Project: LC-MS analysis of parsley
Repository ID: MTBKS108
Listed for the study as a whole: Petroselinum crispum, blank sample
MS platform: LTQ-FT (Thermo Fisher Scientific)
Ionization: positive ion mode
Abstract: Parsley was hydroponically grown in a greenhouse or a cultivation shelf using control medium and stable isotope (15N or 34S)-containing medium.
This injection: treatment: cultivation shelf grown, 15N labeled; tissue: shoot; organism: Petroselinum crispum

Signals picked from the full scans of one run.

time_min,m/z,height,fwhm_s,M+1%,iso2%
13.43,385.1335,3.2e5,13,11,1
13.43,193.0706,2.0e5,13,5,-
13.65,263.0161,4.9e5,20,5,5
13.81,249.0370,2.9e5,8,4,5
13.84,543.1315,3.5e5,8,15,4
13.88,659.1424,2.4e5,7,16,3
13.88,645.1635,2.1e5,5,17,3
13.88,337.0895,1.5e5,8,-,-
13.91,353.0553,5.2e5,7,-,-
13.91,607.2073,4.9e5,7,22,27
13.91,671.0943,4.5e5,7,16,-
13.91,621.1869,1.6e5,9,20,8
13.93,311.0817,6.7e6,9,9,3
13.93,333.1310,3.1e5,9,10,-
13.93,931.2604,2.8e5,9,27,5
13.93,649.1665,2.4e5,9,19,-
13.93,917.2817,1.8e5,7,32,-
13.93,955.2614,1.4e5,9,31,-
13.96,310.0849,6.7e5,9,1,87
13.96,681.2286,2.7e5,9,18,4
13.96,327.1415,2.4e5,9,7,-
13.96,399.1990,1.9e5,9,16,-
13.96,607.1931,1.4e5,7,16,-
13.96,579.1976,1.3e5,7,17,-
13.99,695.2081,2.5e5,9,21,-
13.99,387.1989,2.3e5,9,10,-
14.16,409.1102,2.1e5,22,11,5
14.23,613.1363,1.8e5,20,19,5
14.31,242.9900,2.5e5,16,5,5
14.31,585.1050,1.8e5,25,17,4
14.31,447.0165,1.4e5,16,14,5
14.69,381.0788,4.7e5,56,11,5
14.69,247.0578,2.2e5,16,5,5
14.73,444.1560,1.6e5,16,27,-
14.73,548.2032,1.5e5,14,43,-
14.81,360.1499,1.5e5,74,8,2
14.99,230.9901,3.7e5,41,4,4
15.03,423.0169,1.7e5,34,10,5
15.07,532.1351,5.0e5,41,-,-
15.10,647.0734,5.1e5,36,21,4
15.18,532.6369,1.9e5,39,38,-
15.26,455.0479,2.1e5,55,10,-
15.33,417.1964,1.6e5,83,14,-
15.37,663.1413,3.0e5,62,21,3
15.49,540.1692,2.7e5,38,42,-
15.82,548.2028,3.8e5,42,44,-
15.82,444.1556,3.3e5,44,34,-
15.82,247.0578,1.9e5,57,6,1
18.44,379.0993,1.5e5,125,11,5
20.24,311.0817,2.9e6,9,9,4
20.24,310.0848,2.9e5,9,13,96
20.24,671.0944,1.9e5,6,15,-
20.24,649.1663,1.3e5,9,-,-
20.38,333.1305,2.3e5,12,11,-
21.22,379.0998,2.8e5,138,10,-
21.33,444.1558,6.1e5,33,33,-
21.37,548.2029,1.1e6,31,43,-
21.37,371.1548,2.8e5,25,11,1
21.37,247.0579,1.9e5,31,5,4
21.37,307.0790,1.7e5,25,-,-
21.37,226.1286,1.6e5,31,4,-
21.41,417.1965,6.3e5,25,16,1
21.41,547.7001,2.2e5,31,-,-
21.52,358.1705,2.8e5,149,-,-
21.52,470.1082,2.2e5,38,10,2
21.60,510.1774,1.5e5,44,39,-
23.34,505.2487,1.3e5,13,18,1
23.47,473.2349,4.5e5,24,19,1
23.74,503.2456,2.2e5,14,19,-
23.79,388.1809,2.4e5,14,13,1
23.79,741.3006,1.3e5,11,27,4
23.97,553.2247,2.1e5,19,24,2
24.94,358.1711,1.3e6,18,13,1
24.94,698.3086,1.0e6,15,29,7
24.94,379.1006,4.4e5,18,12,5
24.94,386.2027,3.9e5,18,13,1
24.94,719.2395,3.3e5,18,25,4
24.94,878.3135,2.6e5,12,64,-
24.94,265.0924,2.5e5,12,7,-
24.94,473.1879,2.1e5,12,-,-
24.94,734.1957,1.4e5,18,24,3
24.98,708.2436,2.2e5,12,55,-
24.98,538.1740,1.9e5,18,41,-
25.20,543.1125,4.2e5,21,19,7
26.09,543.1121,8.7e5,13,19,7
26.09,542.1156,1.7e5,13,-,-
26.27,472.1876,3.6e5,15,36,-
26.31,583.2428,3.8e5,15,48,-
26.31,582.7401,1.5e5,15,-,-
26.56,328.1967,1.6e5,20,10,-
26.64,321.0947,1.6e5,49,8,-
26.68,239.0586,2.0e5,19,6,2
26.72,351.0878,1.4e5,15,8,2
26.76,583.2422,1.0e6,17,49,-
26.76,472.1873,7.5e5,14,37,-
26.76,582.7398,3.7e5,17,-,-
26.76,568.2632,1.9e5,14,49,-
26.76,469.1865,1.8e5,22,15,17
26.76,471.6845,1.7e5,17,-,-
26.76,445.2285,1.6e5,14,13,1
